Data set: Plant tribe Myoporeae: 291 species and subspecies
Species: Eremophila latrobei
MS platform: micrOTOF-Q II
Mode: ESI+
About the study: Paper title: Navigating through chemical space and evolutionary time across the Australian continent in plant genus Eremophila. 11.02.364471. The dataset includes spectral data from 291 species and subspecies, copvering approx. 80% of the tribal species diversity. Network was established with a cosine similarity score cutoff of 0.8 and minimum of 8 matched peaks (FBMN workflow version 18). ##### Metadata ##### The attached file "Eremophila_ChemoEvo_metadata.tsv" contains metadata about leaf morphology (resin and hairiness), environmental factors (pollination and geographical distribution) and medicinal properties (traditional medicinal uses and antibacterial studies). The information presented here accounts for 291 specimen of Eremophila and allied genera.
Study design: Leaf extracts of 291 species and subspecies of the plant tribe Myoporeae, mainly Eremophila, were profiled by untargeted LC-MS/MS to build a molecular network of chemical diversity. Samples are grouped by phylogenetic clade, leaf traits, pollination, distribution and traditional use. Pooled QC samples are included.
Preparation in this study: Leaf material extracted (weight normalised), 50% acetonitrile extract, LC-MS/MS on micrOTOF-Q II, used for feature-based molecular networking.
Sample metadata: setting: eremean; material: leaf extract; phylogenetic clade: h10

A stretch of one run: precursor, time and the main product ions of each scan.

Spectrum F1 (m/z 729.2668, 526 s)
137.062: 64, 163.076: 440, 177.091: 338, 178.094: 57, 178.121: 57,
207.065: 999, 208.072: 182, 221.116: 579, 222.115: 87, 343.158: 55,
345.150: 57, 369.123: 117, 383.142: 87, 385.113: 186

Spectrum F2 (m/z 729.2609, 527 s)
137.059: 94, 163.075: 737, 164.077: 70, 177.093: 454, 195.101: 62,
207.065: 999, 208.069: 124, 221.118: 691, 222.129: 60, 343.150: 98,
345.164: 69, 369.130: 113, 383.152: 78, 385.110: 199

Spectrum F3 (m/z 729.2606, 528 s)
137.060: 75, 163.077: 475, 164.079: 45, 177.089: 315, 207.065: 999,
208.068: 118, 221.117: 702, 222.122: 81, 343.151: 110, 345.178: 65,
369.120: 120, 383.147: 69, 385.116: 130, 386.111: 48

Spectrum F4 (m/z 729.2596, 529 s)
137.059: 85, 163.075: 686, 164.088: 53, 177.089: 344, 178.099: 82,
207.066: 999, 208.068: 142, 221.117: 749, 222.125: 97, 343.147: 90,
345.163: 65, 369.116: 120, 383.142: 86, 385.109: 154

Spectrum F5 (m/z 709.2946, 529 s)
97.028: 250, 133.104: 103, 167.032: 813, 168.036: 161, 191.144: 121,
207.065: 999, 208.066: 78, 209.150: 128, 275.086: 157, 276.098: 93,
321.099: 787, 322.104: 145, 339.115: 254, 345.111: 200

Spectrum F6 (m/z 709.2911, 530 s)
97.028: 381, 133.100: 108, 167.035: 722, 168.034: 126, 191.141: 165,
207.065: 999, 208.067: 77, 209.153: 125, 210.157: 75, 275.097: 148,
321.095: 697, 322.107: 110, 339.109: 317, 345.091: 192

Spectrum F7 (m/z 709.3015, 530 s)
97.027: 177, 167.033: 436, 191.142: 101, 207.063: 999, 208.066: 88,
209.153: 183, 275.091: 137, 303.082: 140, 321.104: 516, 322.107: 149,
339.105: 269, 345.104: 74, 369.131: 71, 370.116: 66

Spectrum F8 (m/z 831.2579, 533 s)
137.073: 50, 163.041: 216, 164.039: 50, 207.064: 999, 208.070: 170,
307.070: 67, 309.096: 43, 325.094: 50, 333.095: 57, 353.126: 147,
461.136: 109, 516.179: 47, 531.147: 62, 532.184: 67

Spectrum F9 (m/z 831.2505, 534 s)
163.039: 253, 181.049: 71, 207.067: 999, 208.072: 104, 247.089: 49,
307.078: 67, 309.085: 60, 325.091: 44, 333.098: 92, 353.113: 160,
461.145: 157, 462.134: 76, 531.143: 96, 532.166: 49

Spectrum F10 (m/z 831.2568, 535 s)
163.039: 179, 164.045: 44, 207.063: 999, 208.066: 162, 333.100: 57,
369.127: 48, 461.154: 61, 531.151: 57

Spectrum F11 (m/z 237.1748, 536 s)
81.069: 287, 93.069: 304, 105.069: 392, 107.085: 342, 111.081: 467,
119.085: 381, 121.099: 260, 123.117: 384, 133.100: 310, 145.101: 386,
149.095: 999, 163.111: 777, 204.154: 262, 219.176: 652

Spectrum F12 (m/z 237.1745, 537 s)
81.069: 348, 93.070: 255, 95.086: 176, 105.068: 185, 107.086: 399,
111.081: 483, 119.085: 255, 121.103: 186, 123.118: 393, 135.081: 209,
135.115: 248, 149.095: 999, 163.112: 746, 219.174: 558

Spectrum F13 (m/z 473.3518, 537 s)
163.116: 46, 219.174: 680, 220.177: 102, 237.184: 999, 238.187: 265

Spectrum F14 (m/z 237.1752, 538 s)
81.069: 315, 93.070: 249, 107.085: 191, 109.101: 167, 111.080: 432,
119.084: 216, 123.116: 545, 135.079: 296, 135.115: 195, 149.096: 879,
161.129: 214, 163.110: 999, 204.149: 251, 219.175: 688

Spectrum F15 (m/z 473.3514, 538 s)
163.110: 42, 219.172: 745, 220.182: 67, 237.185: 999, 238.189: 167

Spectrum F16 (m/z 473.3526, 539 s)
163.109: 44, 219.174: 589, 220.176: 77, 237.184: 999, 238.188: 133

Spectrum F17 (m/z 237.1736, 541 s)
81.068: 329, 93.070: 240, 107.085: 277, 111.082: 550, 121.064: 175,
121.099: 303, 123.116: 637, 135.081: 309, 135.116: 210, 149.096: 999,
161.131: 255, 163.112: 940, 204.150: 205, 219.176: 740

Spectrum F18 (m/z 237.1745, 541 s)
81.069: 229, 93.071: 191, 95.086: 207, 111.080: 508, 121.101: 228,
123.116: 453, 135.081: 340, 135.116: 246, 145.100: 195, 149.095: 926,
161.130: 182, 163.111: 999, 204.150: 179, 219.175: 722

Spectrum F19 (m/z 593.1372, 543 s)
129.056: 51, 207.061: 129, 345.098: 999, 346.101: 138, 347.103: 95,
549.164: 48, 593.146: 259

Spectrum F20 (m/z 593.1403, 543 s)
345.096: 999, 346.102: 154, 549.152: 73, 593.144: 302

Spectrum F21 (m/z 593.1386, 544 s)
207.068: 56, 345.098: 999, 346.102: 198, 347.110: 42, 593.146: 250

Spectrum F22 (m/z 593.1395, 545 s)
207.067: 43, 345.096: 999, 346.101: 199

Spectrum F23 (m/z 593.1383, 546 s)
345.097: 999, 346.103: 189

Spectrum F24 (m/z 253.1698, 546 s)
93.070: 295, 99.079: 247, 105.070: 266, 107.086: 363, 109.103: 206,
119.085: 449, 133.065: 484, 133.096: 174, 147.115: 199, 157.100: 140,
161.090: 125, 175.112: 999, 189.162: 326, 217.158: 167

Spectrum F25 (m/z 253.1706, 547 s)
91.054: 209, 93.071: 165, 99.081: 199, 105.073: 220, 107.085: 355,
119.085: 463, 121.101: 164, 133.065: 318, 133.099: 222, 147.115: 197,
161.094: 203, 175.112: 999, 189.162: 294, 217.154: 198

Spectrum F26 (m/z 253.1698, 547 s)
81.068: 147, 91.052: 185, 99.080: 316, 105.069: 387, 107.048: 185,
107.086: 441, 119.085: 619, 133.066: 462, 133.097: 202, 147.115: 221,
161.093: 141, 175.112: 999, 189.163: 197, 217.162: 212

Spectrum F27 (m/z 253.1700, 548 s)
81.069: 141, 95.085: 148, 99.082: 201, 105.070: 257, 107.084: 352,
109.100: 136, 119.085: 432, 133.063: 375, 133.101: 186, 147.116: 202,
161.095: 137, 175.110: 999, 189.164: 315, 217.156: 236

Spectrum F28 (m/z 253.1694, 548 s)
95.085: 119, 99.080: 159, 105.070: 222, 107.085: 311, 109.100: 197,
119.085: 457, 133.064: 420, 133.098: 217, 157.099: 142, 161.096: 120,
175.111: 999, 176.114: 135, 189.161: 299, 217.161: 115

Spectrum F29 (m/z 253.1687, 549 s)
81.069: 143, 93.069: 191, 95.085: 174, 99.081: 270, 105.069: 297,
107.085: 392, 119.086: 450, 121.101: 177, 133.064: 384, 133.103: 143,
147.115: 192, 175.112: 999, 189.164: 348, 217.156: 153

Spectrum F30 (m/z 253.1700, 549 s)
93.070: 193, 95.085: 185, 99.081: 219, 105.069: 330, 107.049: 206,
107.087: 468, 109.101: 242, 119.086: 495, 133.065: 539, 133.099: 238,
147.119: 184, 175.111: 999, 189.163: 291, 217.160: 205

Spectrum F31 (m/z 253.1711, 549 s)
79.054: 154, 93.071: 239, 99.082: 319, 105.070: 352, 107.087: 379,
119.085: 529, 121.101: 152, 133.064: 340, 133.098: 212, 147.118: 178,
157.101: 174, 161.100: 168, 175.112: 999, 189.164: 409

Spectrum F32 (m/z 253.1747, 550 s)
81.070: 182, 99.079: 263, 105.070: 289, 107.085: 440, 109.100: 206,
119.086: 501, 121.101: 168, 133.065: 438, 133.101: 282, 147.116: 256,
161.098: 176, 175.111: 999, 176.114: 167, 189.163: 373

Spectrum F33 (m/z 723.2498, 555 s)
151.073: 202, 175.040: 86, 175.074: 293, 176.079: 52, 177.093: 132,
207.065: 999, 208.065: 183, 337.140: 175, 338.143: 71, 339.161: 64,
369.118: 160, 532.226: 61, 673.346: 49

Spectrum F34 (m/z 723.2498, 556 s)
151.077: 125, 175.034: 84, 175.073: 310, 176.083: 59, 207.069: 999,
208.067: 103, 325.147: 56, 337.143: 167, 338.147: 66, 339.172: 68,
351.112: 126, 369.122: 102, 370.115: 57, 511.192: 71

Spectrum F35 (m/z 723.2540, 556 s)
151.074: 132, 175.076: 233, 177.092: 72, 207.065: 999, 208.070: 112,
325.146: 60, 337.140: 229, 339.159: 162, 351.151: 52, 369.112: 91,
369.163: 61

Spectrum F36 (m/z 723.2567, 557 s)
151.075: 105, 175.037: 51, 175.077: 245, 177.091: 83, 207.065: 999,
208.067: 96, 337.146: 191, 338.145: 88, 339.161: 59, 351.111: 61,
369.119: 105

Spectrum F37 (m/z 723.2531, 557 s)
151.077: 156, 175.039: 72, 175.075: 250, 177.092: 139, 207.064: 999,
208.067: 181, 337.147: 158, 338.163: 73, 339.160: 70, 351.107: 72,
369.124: 114

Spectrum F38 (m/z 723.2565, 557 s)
151.077: 145, 175.039: 43, 175.075: 212, 177.095: 57, 207.065: 999,
208.067: 144, 337.142: 173, 339.155: 90, 340.165: 48, 351.110: 51,
369.121: 100

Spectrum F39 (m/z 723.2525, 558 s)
151.076: 149, 175.039: 47, 175.076: 358, 177.094: 112, 207.065: 999,
208.066: 128, 337.142: 176, 338.139: 72, 339.158: 117, 369.121: 102

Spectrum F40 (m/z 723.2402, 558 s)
147.033: 55, 151.075: 115, 175.074: 343, 176.084: 46, 177.093: 83,
199.080: 46, 207.065: 999, 208.067: 88, 325.133: 49, 337.144: 166,
339.161: 73, 369.118: 103

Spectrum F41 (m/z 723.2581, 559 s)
151.077: 164, 175.038: 70, 175.076: 180, 177.089: 104, 207.065: 999,
208.068: 84, 337.145: 153, 338.150: 52, 339.166: 66, 369.119: 67

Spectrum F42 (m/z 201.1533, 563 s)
81.068: 309, 91.054: 692, 105.070: 940, 117.069: 629, 119.086: 248,
129.068: 495, 130.077: 291, 131.087: 966, 142.079: 223, 143.083: 453,
145.100: 999, 157.102: 359, 159.114: 523, 171.114: 221

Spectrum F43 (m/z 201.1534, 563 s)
81.070: 345, 91.055: 733, 105.071: 873, 107.084: 220, 115.056: 221,
117.071: 828, 119.085: 416, 129.067: 354, 130.079: 326, 131.084: 999,
143.087: 520, 144.092: 390, 145.100: 856, 159.120: 234

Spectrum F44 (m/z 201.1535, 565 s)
91.053: 651, 93.067: 232, 105.070: 999, 117.072: 395, 119.085: 283,
128.060: 190, 129.071: 338, 130.080: 231, 131.084: 915, 143.088: 305,
144.091: 302, 145.100: 815, 157.100: 197, 159.115: 620

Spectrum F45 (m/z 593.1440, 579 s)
81.032: 58, 95.098: 55, 159.030: 59, 207.062: 67, 222.090: 102,
231.111: 69, 345.096: 999, 346.096: 285

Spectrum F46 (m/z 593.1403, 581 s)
73.030: 46, 95.084: 61, 127.038: 103, 145.061: 48, 159.027: 45,
159.054: 51, 223.194: 43, 345.095: 999, 346.098: 202, 372.161: 44

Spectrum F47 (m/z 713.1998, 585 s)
207.064: 284, 345.097: 999, 345.286: 46, 346.098: 166, 369.123: 53,
397.155: 44, 531.214: 45

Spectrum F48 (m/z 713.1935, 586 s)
207.068: 274, 208.074: 40, 345.097: 999, 346.099: 212, 369.117: 55,
397.166: 45

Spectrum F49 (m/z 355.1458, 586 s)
136.047: 168, 151.074: 999, 159.084: 89, 161.060: 166, 175.077: 325,
187.072: 235, 199.069: 100, 259.063: 97, 261.096: 87, 265.129: 232,
293.116: 140, 294.119: 158, 306.121: 170, 325.129: 100

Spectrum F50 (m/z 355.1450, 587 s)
133.062: 172, 136.054: 154, 151.075: 999, 152.080: 89, 161.059: 231,
175.074: 345, 187.077: 162, 199.072: 138, 262.088: 118, 265.122: 422,
266.122: 104, 291.091: 89, 294.122: 137, 306.121: 239

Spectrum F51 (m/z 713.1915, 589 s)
207.065: 246, 208.064: 53, 345.098: 999, 346.098: 234, 347.106: 40,
369.130: 43

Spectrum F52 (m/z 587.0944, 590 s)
149.093: 56, 207.069: 64, 345.093: 999, 345.210: 80, 346.093: 226,
347.113: 85, 500.295: 54, 507.164: 114, 508.156: 93, 552.387: 55

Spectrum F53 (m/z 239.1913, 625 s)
67.053: 259, 79.055: 293, 81.069: 504, 93.068: 245, 95.085: 999,
105.069: 558, 107.086: 580, 109.103: 351, 119.084: 566, 121.099: 381,
123.115: 219, 133.102: 225, 147.116: 449, 163.149: 202

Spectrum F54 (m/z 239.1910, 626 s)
67.055: 172, 79.056: 165, 81.070: 509, 91.054: 159, 93.071: 320,
95.085: 999, 105.070: 428, 107.085: 525, 109.102: 345, 119.086: 445,
121.102: 191, 133.102: 260, 147.116: 374, 203.180: 192

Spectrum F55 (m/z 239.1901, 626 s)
79.052: 177, 81.070: 403, 91.055: 146, 93.070: 236, 95.085: 999,
105.069: 453, 107.085: 561, 109.100: 429, 119.086: 427, 121.101: 244,
133.100: 188, 147.117: 469, 163.148: 135, 203.180: 139

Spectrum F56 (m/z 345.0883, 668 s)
147.104: 71, 284.066: 298, 311.035: 70, 312.061: 567, 313.068: 171,
330.074: 999, 331.079: 120

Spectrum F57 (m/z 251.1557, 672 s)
71.049: 226, 81.033: 45, 99.045: 999, 105.068: 108, 117.079: 44,
119.082: 47, 121.110: 75, 123.115: 85, 133.105: 59, 135.076: 45,
147.114: 75, 189.158: 42

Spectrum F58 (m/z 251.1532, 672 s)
71.048: 240, 81.070: 87, 83.047: 82, 96.051: 57, 99.044: 999,
100.046: 79, 105.068: 130, 109.067: 59, 119.086: 75, 121.082: 110,
133.099: 107, 145.097: 72

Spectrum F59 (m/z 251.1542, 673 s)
71.049: 251, 81.077: 43, 83.048: 71, 93.070: 46, 99.044: 999,
100.045: 118, 105.066: 80, 119.081: 81, 123.124: 60, 145.100: 49,
147.118: 123

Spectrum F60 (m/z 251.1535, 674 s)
71.050: 265, 83.047: 68, 99.043: 999, 121.107: 57, 122.108: 53,
147.116: 110, 158.111: 47, 159.116: 56

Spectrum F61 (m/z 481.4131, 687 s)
109.099: 60, 149.139: 70, 203.194: 54, 205.193: 999, 206.194: 172,
223.203: 169, 229.115: 52

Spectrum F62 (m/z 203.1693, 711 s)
79.054: 180, 81.070: 488, 91.053: 186, 93.068: 233, 95.084: 421,
105.069: 999, 107.085: 139, 109.102: 232, 119.086: 890, 133.104: 213,
145.100: 349, 147.117: 293, 160.124: 135, 161.129: 152

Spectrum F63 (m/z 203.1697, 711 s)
69.070: 182, 79.055: 164, 81.070: 548, 91.054: 276, 93.068: 169,
95.086: 218, 105.070: 999, 109.100: 173, 119.087: 613, 121.099: 149,
133.100: 236, 145.100: 173, 147.119: 332, 161.135: 191

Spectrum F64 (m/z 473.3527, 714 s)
109.100: 239, 121.065: 43, 127.110: 103, 135.079: 72, 145.100: 60,
159.116: 122, 161.128: 64, 177.124: 64, 201.163: 168, 219.175: 271,
220.178: 50, 237.183: 999, 238.192: 218, 239.191: 45

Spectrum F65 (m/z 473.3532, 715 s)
109.101: 145, 110.109: 48, 121.063: 67, 127.113: 73, 135.078: 101,
135.114: 46, 145.101: 45, 163.117: 51, 201.161: 150, 202.172: 47,
219.174: 536, 220.175: 79, 237.185: 999, 238.192: 113

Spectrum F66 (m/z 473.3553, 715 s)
109.100: 103, 119.088: 51, 127.110: 64, 135.083: 67, 145.101: 80,
147.117: 44, 159.120: 54, 163.110: 46, 201.162: 129, 219.174: 347,
220.174: 109, 237.184: 999, 238.185: 120

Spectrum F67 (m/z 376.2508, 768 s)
209.126: 452, 219.133: 266, 275.175: 383, 292.204: 645, 293.192: 529,
302.184: 999, 303.186: 452

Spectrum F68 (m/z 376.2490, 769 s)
209.136: 249, 218.134: 179, 274.175: 90, 275.177: 147, 292.202: 618,
293.188: 615, 294.192: 178, 302.186: 999, 303.190: 239, 358.242: 249,
359.250: 109

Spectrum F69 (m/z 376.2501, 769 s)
107.060: 64, 209.129: 379, 210.112: 72, 218.128: 78, 219.112: 59,
258.954: 59, 275.172: 103, 292.203: 410, 293.190: 696, 294.180: 108,
302.186: 999, 303.189: 213, 358.254: 133, 359.249: 69

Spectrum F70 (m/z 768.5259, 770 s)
376.259: 999, 376.402: 60, 377.265: 219, 393.286: 583, 394.289: 258,
395.294: 57

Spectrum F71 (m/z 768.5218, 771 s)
376.258: 999, 377.259: 223, 393.286: 758, 394.285: 235

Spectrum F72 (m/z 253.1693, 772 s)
79.052: 96, 93.073: 286, 95.085: 110, 105.070: 133, 107.086: 160,
121.100: 183, 133.102: 142, 135.112: 101, 137.129: 124, 147.116: 180,
149.131: 999, 159.118: 107, 189.162: 393, 190.165: 78

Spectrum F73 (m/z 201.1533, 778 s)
91.055: 417, 105.071: 692, 107.085: 233, 117.069: 623, 119.085: 255,
129.068: 215, 130.077: 439, 131.087: 720, 143.084: 367, 144.091: 419,
145.100: 844, 146.103: 217, 159.117: 999, 171.116: 263

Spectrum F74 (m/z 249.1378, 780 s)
83.049: 267, 93.090: 59, 95.012: 999, 96.013: 87, 105.066: 55,
107.048: 65, 119.084: 81, 121.098: 79, 129.070: 58, 147.079: 241

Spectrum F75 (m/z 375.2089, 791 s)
95.047: 999, 201.125: 495, 227.144: 290, 292.194: 375, 293.192: 544,
297.195: 250, 302.181: 555

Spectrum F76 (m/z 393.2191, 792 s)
95.048: 194, 95.083: 69, 119.084: 91, 175.147: 71, 191.139: 195,
192.147: 83, 201.132: 164, 209.156: 77, 219.132: 155, 255.153: 69,
297.170: 115, 315.224: 67, 376.261: 999, 377.264: 293

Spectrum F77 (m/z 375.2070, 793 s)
67.056: 146, 83.050: 402, 95.049: 999, 95.086: 76, 113.095: 140,
133.100: 72, 149.109: 71, 157.097: 78, 173.138: 125, 191.147: 82,
201.127: 318, 269.187: 95, 302.190: 78, 315.192: 336

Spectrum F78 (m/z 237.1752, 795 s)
69.069: 360, 81.070: 172, 93.070: 272, 95.085: 375, 107.085: 310,
109.065: 162, 109.101: 965, 121.065: 312, 121.102: 528, 135.116: 469,
137.097: 456, 149.095: 999, 191.178: 329, 219.173: 570

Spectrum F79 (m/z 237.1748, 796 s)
69.069: 349, 81.068: 162, 93.070: 249, 95.085: 311, 107.085: 286,
109.101: 999, 121.064: 227, 121.101: 362, 135.117: 348, 137.096: 554,
149.096: 855, 163.112: 167, 191.178: 322, 219.174: 546

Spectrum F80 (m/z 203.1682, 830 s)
81.070: 272, 91.055: 220, 93.069: 247, 95.085: 510, 105.068: 999,
107.084: 289, 109.100: 260, 119.085: 794, 131.082: 193, 133.102: 347,
145.100: 257, 147.117: 355, 148.120: 112, 161.130: 173

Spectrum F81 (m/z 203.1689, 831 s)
67.053: 365, 81.068: 416, 91.055: 236, 93.069: 257, 95.086: 553,
105.070: 999, 107.084: 313, 109.102: 284, 119.086: 749, 121.104: 235,
131.083: 282, 133.101: 543, 145.099: 352, 147.114: 377

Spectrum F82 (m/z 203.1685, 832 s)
67.054: 237, 81.069: 319, 91.054: 368, 93.070: 255, 95.085: 566,
105.070: 999, 107.085: 374, 109.102: 218, 119.085: 909, 121.101: 216,
131.084: 226, 133.101: 524, 145.100: 296, 147.115: 434

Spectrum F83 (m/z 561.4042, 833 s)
95.085: 85, 105.069: 43, 107.085: 53, 109.102: 67, 119.085: 61,
133.100: 95, 135.115: 101, 147.116: 103, 161.131: 93, 203.178: 999,
204.183: 173

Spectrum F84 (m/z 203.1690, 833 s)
67.053: 240, 81.069: 358, 91.054: 373, 93.069: 290, 95.085: 593,
105.069: 999, 107.086: 387, 109.101: 200, 119.085: 912, 121.101: 212,
131.085: 208, 133.100: 526, 145.100: 235, 147.117: 422

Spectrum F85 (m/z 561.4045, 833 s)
95.085: 92, 105.069: 41, 107.085: 42, 109.101: 64, 119.085: 56,
133.101: 91, 135.116: 77, 147.117: 106, 161.132: 96, 203.179: 999,
204.182: 143

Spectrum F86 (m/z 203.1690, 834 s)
67.054: 198, 81.069: 299, 91.054: 337, 93.070: 295, 95.085: 550,
105.069: 999, 107.085: 365, 109.101: 250, 119.085: 971, 121.100: 233,
131.085: 184, 133.100: 628, 145.100: 275, 147.116: 493

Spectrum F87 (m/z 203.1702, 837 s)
67.054: 203, 79.053: 249, 81.069: 332, 91.054: 381, 93.069: 299,
95.086: 596, 105.069: 999, 107.085: 426, 109.101: 215, 119.085: 857,
121.101: 247, 133.101: 603, 145.100: 284, 147.117: 383

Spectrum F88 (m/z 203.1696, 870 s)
69.070: 131, 79.053: 99, 81.070: 176, 91.054: 221, 93.070: 137,
95.086: 141, 105.069: 999, 106.072: 104, 107.087: 190, 109.100: 122,
119.086: 480, 133.102: 193, 145.099: 106, 147.115: 257

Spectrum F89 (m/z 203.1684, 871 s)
67.054: 174, 79.052: 127, 81.070: 216, 91.054: 174, 93.070: 137,
95.085: 237, 105.069: 999, 106.073: 148, 109.100: 135, 119.085: 410,
131.084: 129, 133.101: 188, 145.102: 105, 147.116: 180

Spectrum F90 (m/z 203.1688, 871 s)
67.053: 122, 79.054: 89, 81.071: 209, 91.053: 132, 93.069: 155,
95.084: 170, 105.070: 999, 106.074: 74, 107.086: 93, 109.101: 130,
119.085: 350, 133.101: 162, 145.102: 87, 147.116: 229

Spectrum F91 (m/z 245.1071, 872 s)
67.053: 95, 79.053: 137, 81.033: 409, 91.055: 251, 95.050: 129,
105.070: 161, 107.086: 724, 117.070: 279, 118.076: 149, 119.084: 184,
133.061: 92, 135.079: 999, 136.083: 102, 146.071: 318
